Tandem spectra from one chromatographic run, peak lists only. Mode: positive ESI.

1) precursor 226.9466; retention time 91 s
ProductMz;abundance
188.096;11
183.087;14
181.105;21
181.083;10
179.043;8
170.125;6
169.080;12
160.967;7
158.963;100
158.097;10
156.090;11
155.065;14
154.063;6
144.135;10
143.074;6
142.862;5
141.068;7
139.057;13
138.056;7
137.046;8
121.098;13
119.072;12
115.051;12
112.109;7
109.987;7
108.998;8
108.986;10
102.126;7

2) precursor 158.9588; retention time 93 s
ProductMz;abundance
155.052;5
148.108;4
143.068;4
142.064;32
141.068;5
141.049;5
140.047;9
134.058;6
133.082;9
132.102;6
132.081;58
132.046;6
131.057;9
130.065;97
128.053;7
122.096;9
118.062;21
117.057;100
116.984;6
116.053;14
115.148;5
115.130;7
115.054;81
114.127;6
105.068;19
105.044;5
103.053;8
96.051;8

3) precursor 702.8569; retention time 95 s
ProductMz;abundance
700.281;8
603.192;6
563.252;5
454.198;6
442.301;13
441.297;59
441.243;11
430.911;8
430.108;5
427.188;5
327.088;7
311.009;9
309.079;5
298.115;5
284.110;6
283.105;6
264.136;6
250.065;11
249.061;100
245.133;6
244.128;8
230.112;5
227.079;18
226.952;20
204.061;10
188.069;5
175.034;23
158.964;5

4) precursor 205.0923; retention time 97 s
ProductMz;abundance
188.070;10
170.060;12
159.092;10
147.062;8
146.059;66
144.080;29
143.072;40
142.065;21
132.080;24
130.064;18
119.067;8
118.064;100
117.057;23
116.058;4
115.053;36

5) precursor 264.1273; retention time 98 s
ProductMz;abundance
264.131;9
261.124;7
244.165;5
198.111;12
192.090;8
155.080;12
154.073;18
153.067;4
147.114;8
142.049;5
136.075;40
134.026;7
132.101;13
130.086;6
130.050;15
129.103;8
126.054;4
120.080;9
119.048;14
113.071;13
110.070;27
108.052;10
107.048;100
105.045;5
103.052;7
98.058;22
96.044;7

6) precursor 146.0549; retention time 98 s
ProductMz;abundance
144.081;9
143.071;28
133.072;8
132.939;10
129.046;8
128.048;20
127.050;9
120.063;7
119.068;7
118.064;100
117.056;63
116.055;15
115.053;49
114.034;16
113.963;9
113.030;6
104.998;8
104.051;15
103.051;26
95.048;13

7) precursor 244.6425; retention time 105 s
ProductMz;abundance
225.159;4
217.135;5
197.162;5
197.129;22
169.135;5
156.078;5
147.113;16
142.049;5
141.102;9
132.100;6
131.048;6
130.086;19
130.063;5
129.102;14
129.065;14
121.081;5
121.064;18
120.080;100
116.070;5
115.052;5
113.106;6
113.070;5
112.074;4
110.070;14
105.069;5
103.053;21
98.059;10
97.967;17

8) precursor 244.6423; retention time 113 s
ProductMz;abundance
226.153;7
226.127;8
225.122;36
217.133;22
198.131;12
197.128;100
169.133;9
147.112;25
130.105;4
130.086;18
129.102;20
129.065;43
121.083;9
121.063;4
120.080;67
115.086;5
113.070;5
110.070;7
103.053;7

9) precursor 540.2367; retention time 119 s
ProductMz;abundance
540.243;14
442.265;53
373.171;62
329.180;38
327.167;21
314.076;20
283.106;30
281.113;55
276.120;16
264.131;18
262.127;15
261.122;100
259.103;16
244.129;16
244.093;24
235.108;13
230.113;46
227.064;18
226.118;26
216.098;42
199.180;29
199.072;24
166.086;21
136.075;19
132.101;17
130.049;16
129.102;16
120.080;26

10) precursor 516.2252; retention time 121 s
ProductMz;abundance
303.137;13
302.135;100
286.103;5
261.124;78
259.113;6
244.127;5
205.081;4
187.108;11
155.081;24
136.075;12
132.101;10
129.103;4
127.086;6
120.080;7
110.070;6
102.054;4

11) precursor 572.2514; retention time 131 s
ProductMz;abundance
572.254;6
555.249;9
554.248;29
428.213;14
409.179;5
408.177;25
367.160;11
331.161;11
286.103;16
280.138;7
279.134;37
276.119;12
268.092;19
261.124;6
258.108;17
252.141;16
251.139;100
245.129;13
227.104;5
226.117;5
217.133;18
188.110;9
187.108;79
164.106;6
147.076;11
130.048;8
126.055;4
120.080;11

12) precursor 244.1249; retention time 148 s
ProductMz;abundance
203.123;6
197.130;8
178.094;7
170.104;7
169.077;6
162.974;7
156.080;33
155.026;12
154.072;20
149.094;6
146.057;6
141.064;8
132.080;10
131.067;6
130.065;59
129.069;14
125.071;6
121.084;19
120.080;100
120.056;8
118.064;10
111.090;8
110.071;23
105.069;12
103.052;13
98.096;7
98.083;9
98.059;13

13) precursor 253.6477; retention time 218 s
ProductMz;abundance
194.137;10
193.133;100
177.102;8
151.086;35
150.078;17
149.070;11
123.090;4
122.083;7
121.075;11

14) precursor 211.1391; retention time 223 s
ProductMz;abundance
185.071;28
184.153;11
183.151;35
169.088;12
168.064;23
167.061;100
165.137;8
155.068;16
154.073;35
151.087;39
150.094;13
140.048;57
138.130;14
136.076;12
133.074;16
125.070;19
123.053;13
120.080;8
118.069;9
116.049;10
114.090;44
110.072;8
108.080;11
106.064;21
98.059;26
97.076;19
97.064;8
95.072;12

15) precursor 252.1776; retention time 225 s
ProductMz;abundance
194.137;8
193.133;100
177.103;6
151.085;25
150.078;11
149.071;8
129.101;4
123.091;5
122.082;4
121.075;9
120.080;5
110.070;6

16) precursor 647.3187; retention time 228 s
ProductMz;abundance
634.353;17
459.245;7
427.255;5
419.230;4
339.203;22
322.176;13
321.193;6
314.171;100
276.171;7
226.119;6
217.118;34
211.144;6
209.093;6
208.108;16
199.108;4
183.150;5
181.098;7

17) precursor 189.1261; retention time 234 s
ProductMz;abundance
164.106;6
145.049;17
144.043;100
128.937;6
128.066;5
128.047;6
123.091;10
118.062;5
117.053;9
116.049;54
115.053;5
108.064;6
107.049;5

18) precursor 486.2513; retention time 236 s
ProductMz;abundance
392.181;6
342.184;11
341.182;66
246.121;10
245.115;100
244.129;69
227.103;6
218.136;8
217.133;75
213.123;11
195.113;4
148.060;4
147.076;22
130.049;6
126.054;10
120.080;48
116.070;4
110.070;4
102.054;4
98.059;7

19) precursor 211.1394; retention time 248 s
ProductMz;abundance
183.149;31
155.154;17
155.078;8
154.073;100
153.065;14
139.130;4
138.127;46
137.071;5
127.086;6
126.078;4
125.070;5
114.090;26
112.025;7
110.059;4
99.062;5
98.059;74

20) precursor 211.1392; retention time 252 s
ProductMz;abundance
183.149;37
155.154;18
155.079;8
154.073;100
153.065;18
138.127;45
137.070;5
127.086;7
114.090;28
112.026;7
98.059;78

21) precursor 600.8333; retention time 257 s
ProductMz;abundance
600.838;41
593.829;5
593.328;19
592.827;56
592.325;100
571.334;8
570.832;21
570.330;37
489.235;6
298.176;15
227.139;27
199.144;5

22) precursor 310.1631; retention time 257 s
ProductMz;abundance
286.166;5
245.168;12
245.149;9
245.129;12
244.165;100
226.154;11
217.133;22
186.123;6
155.081;5
147.112;27
130.086;11
129.101;18
120.080;14
104.052;86

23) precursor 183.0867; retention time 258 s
ProductMz;abundance
168.068;18
167.061;5
154.066;6
142.064;17
141.057;6
140.048;5
116.057;12
115.053;100

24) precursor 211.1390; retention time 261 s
ProductMz;abundance
194.117;6
183.149;33
166.122;7
155.154;9
154.073;44
153.066;10
139.130;6
138.127;64
127.086;12
125.070;4
115.094;5
114.090;88
110.059;12
99.062;6
98.059;100
96.080;5

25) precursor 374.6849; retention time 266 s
ProductMz;abundance
372.739;37
372.237;100
279.700;10
279.198;35
188.070;9
159.092;6

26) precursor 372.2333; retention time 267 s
ProductMz;abundance
372.238;100
363.725;2
342.713;2
280.201;2
279.699;10
279.198;35
270.193;2
230.165;2
223.157;2
205.097;3
188.070;7
159.091;6
126.102;4
115.086;2
112.086;2

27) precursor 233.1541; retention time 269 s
ProductMz;abundance
231.174;36
229.153;28
220.089;25
214.151;28
213.123;22
208.045;24
207.029;21
203.113;20
203.084;20
194.093;21
188.088;20
183.113;100
181.099;28
175.116;22
159.090;32
155.117;34
144.098;28
144.045;36
132.101;84
132.081;39
130.063;35
129.103;52
127.094;31
122.070;20
120.080;70
116.071;39
114.036;36
112.085;20

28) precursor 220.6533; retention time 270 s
ProductMz;abundance
208.099;14
192.091;96
191.085;100
190.079;28
189.072;15
177.138;30
172.109;16
165.068;15
148.061;18
147.048;15
146.057;15
146.021;44
143.062;17
141.072;16
134.954;42
133.077;14
129.069;16
127.041;20
126.091;33
120.080;39
120.067;20
118.067;16
112.084;18
110.095;15
110.068;27
105.069;18
105.045;18
103.053;14

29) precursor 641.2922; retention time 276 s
ProductMz;abundance
641.297;37
638.345;9
637.345;38
635.338;7
619.334;7
543.321;8
542.318;22
526.250;9
474.228;17
473.225;69
429.261;7
428.143;25
414.243;23
413.239;100
360.192;10
356.145;10
342.202;8
330.167;14
325.187;13
316.179;29
315.174;36
314.171;49
312.155;15
245.128;11
229.155;8
227.103;8
217.119;7
213.159;10

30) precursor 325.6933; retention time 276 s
ProductMz;abundance
317.665;5
246.131;18
245.128;100
244.129;24
227.103;6
217.132;10
217.113;4
213.159;4
211.144;5
185.165;12
183.149;6
173.082;5
170.060;13
169.133;10
159.092;10
154.073;9
147.076;12
132.080;7
130.064;5
130.049;8
128.106;33
120.080;39
116.069;14

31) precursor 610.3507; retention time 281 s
ProductMz;abundance
610.354;62
607.381;10
497.271;10
496.312;7
422.239;6
400.220;6
397.243;7
396.269;7
395.265;24
367.270;10
325.187;17
314.172;7
312.191;7
308.160;6
297.200;10
296.196;60
286.176;39
229.154;46
214.127;12
213.123;100
212.103;26
211.144;24
198.131;7
197.128;55
195.076;6
183.149;25
169.134;27
116.069;11

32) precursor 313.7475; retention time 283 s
ProductMz;abundance
313.752;12
301.260;11
227.175;6
220.168;7
214.163;5
213.160;48
196.133;10
188.176;28
185.165;19
171.149;7
150.129;7
143.089;7
142.086;100
115.093;7
114.090;99

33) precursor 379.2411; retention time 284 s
ProductMz;abundance
379.245;100
370.733;2
362.218;1
349.721;2
301.235;2
287.208;1
286.707;9
286.205;31
263.202;1
256.214;2
253.165;1
239.186;2
230.165;4
205.097;3
188.071;7
159.092;5
126.102;4
112.086;2

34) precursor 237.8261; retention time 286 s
ProductMz;abundance
237.829;7
231.118;6
220.949;6
220.089;9
209.092;6
206.100;5
197.168;5
193.134;6
192.100;18
192.071;6
191.138;7
188.151;6
185.108;6
176.079;7
170.056;8
166.087;9
160.071;6
159.091;19
153.068;6
144.044;7
137.070;7
132.078;9
126.093;5
123.089;5
121.085;10
120.079;100
112.085;13
105.071;9

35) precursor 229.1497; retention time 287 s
ProductMz;abundance
204.096;5
202.078;10
200.081;18
189.136;4
185.068;7
181.100;11
180.101;6
157.076;4
155.058;5
144.046;6
138.089;10
126.055;12
125.069;7
124.117;5
123.041;8
122.059;5
121.083;6
120.080;100
113.071;7
110.058;5
109.066;4
105.070;32
103.053;21
98.079;5
98.060;6
97.967;5
96.042;6
95.048;7

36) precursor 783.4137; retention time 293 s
ProductMz;abundance
557.306;8
556.305;37
555.313;100
458.260;7
409.244;8
325.187;5
308.197;17
248.124;9
228.134;9
211.144;6
200.139;12
195.113;5
183.149;6
126.054;5

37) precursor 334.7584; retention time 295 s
ProductMz;abundance
334.763;13
327.248;7
326.245;39
230.197;16
214.164;5
213.160;43
186.168;4
185.165;38
143.089;6
142.086;84
131.128;5
115.094;7
114.090;100
100.075;4

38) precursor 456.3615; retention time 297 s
ProductMz;abundance
361.195;18
360.192;100
264.142;12
263.139;84
198.131;6
197.128;54
195.113;4
170.137;5
169.134;59
126.054;17
98.059;15

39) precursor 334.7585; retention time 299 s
ProductMz;abundance
334.763;17
327.248;9
326.245;48
230.197;17
214.164;6
213.160;50
186.168;4
185.165;44
143.089;7
142.086;90
131.129;5
115.094;7
114.090;100
100.075;5

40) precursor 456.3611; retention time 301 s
ProductMz;abundance
361.195;22
360.192;100
264.142;16
263.139;91
229.154;10
198.131;5
197.128;58
195.114;5
170.136;6
169.134;61
126.054;14
120.080;5
116.070;5
98.059;17

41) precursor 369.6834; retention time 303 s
ProductMz;abundance
365.218;18
343.280;23
337.223;36
334.763;33
326.245;10
302.152;12
289.154;12
284.139;10
252.134;18
245.127;15
231.116;10
230.114;100
229.155;13
217.133;17
213.161;9
213.087;59
213.048;13
211.143;9
188.144;9
183.149;29
155.081;52
142.087;9
133.059;29
132.102;12
127.086;15
120.080;52
116.069;58
114.090;10

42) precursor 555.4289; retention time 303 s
ProductMz;abundance
327.210;19
326.207;100
230.157;6
229.154;49
228.134;7
200.139;20

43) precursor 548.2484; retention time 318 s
ProductMz;abundance
326.207;100
229.154;40
228.134;6
200.139;15

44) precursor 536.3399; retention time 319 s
ProductMz;abundance
536.344;6
425.274;17
328.221;7
327.210;16
326.207;100
308.198;5
230.158;6
229.155;46
215.139;4
211.144;24
195.113;6
184.152;5
183.149;22
126.054;8
116.070;6

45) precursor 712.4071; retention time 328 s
ProductMz;abundance
712.413;100
599.329;8
439.244;11
361.194;8
360.193;46
326.207;24
320.169;7
312.193;9
263.139;21
245.128;37
244.130;15
230.114;8
229.154;34
223.118;9
218.140;9
217.134;38
215.138;13
213.124;16
211.143;15
195.110;7
187.109;12
183.149;10
155.083;9
141.100;8
136.076;26
126.055;7
120.080;9
116.070;33

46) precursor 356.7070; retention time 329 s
ProductMz;abundance
343.058;9
342.055;100
314.060;13
296.049;14
285.034;6
268.025;5
267.023;29
257.038;4
242.046;4
241.043;42
240.030;7
239.028;60
229.154;10
208.063;5
170.060;7
160.022;23
136.075;6
120.080;6
116.070;18

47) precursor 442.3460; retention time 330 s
ProductMz;abundance
439.293;20
327.212;16
326.209;33
324.228;14
244.130;31
232.135;14
230.158;18
229.155;75
229.097;22
211.144;51
197.129;18
185.073;16
184.150;17
184.044;17
183.149;76
152.070;14
148.060;21
147.112;27
133.064;14
130.086;22
130.048;27
129.103;27
128.071;14
125.071;58
120.080;49
116.070;100
110.070;30
98.059;15

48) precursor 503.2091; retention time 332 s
ProductMz;abundance
503.214;5
328.166;4
230.101;12
229.097;100
188.070;6
185.079;6
184.076;43
183.092;8
130.064;9
116.069;6

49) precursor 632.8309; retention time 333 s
ProductMz;abundance
629.364;4
610.341;5
609.339;16
365.218;11
361.195;12
360.191;48
358.139;5
337.223;9
326.208;5
263.139;5
245.131;14
244.129;100
229.154;11
184.076;5
147.076;10

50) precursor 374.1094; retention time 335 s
ProductMz;abundance
374.113;17
347.120;22
346.119;100
301.115;12
300.113;46
285.102;5
274.108;12
273.103;30
272.094;23
231.112;6
230.096;5
229.154;6
229.059;10
213.123;7
211.050;23
188.069;9
186.073;4
185.071;48
183.055;17
170.058;7
167.118;5
146.058;5
144.044;15
120.080;18
116.070;13

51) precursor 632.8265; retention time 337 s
ProductMz;abundance
610.340;6
609.339;15
365.218;12
361.196;10
360.191;33
337.224;7
326.206;5
263.139;5
245.130;17
244.129;100
229.154;18
217.134;7
147.076;8

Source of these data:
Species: Photorhabdus or Xenorhabdus
Acquired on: impact
Preparation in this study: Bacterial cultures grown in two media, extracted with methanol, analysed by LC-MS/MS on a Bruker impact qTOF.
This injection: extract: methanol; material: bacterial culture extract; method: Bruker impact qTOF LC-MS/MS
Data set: PhotoXeno Thai screen
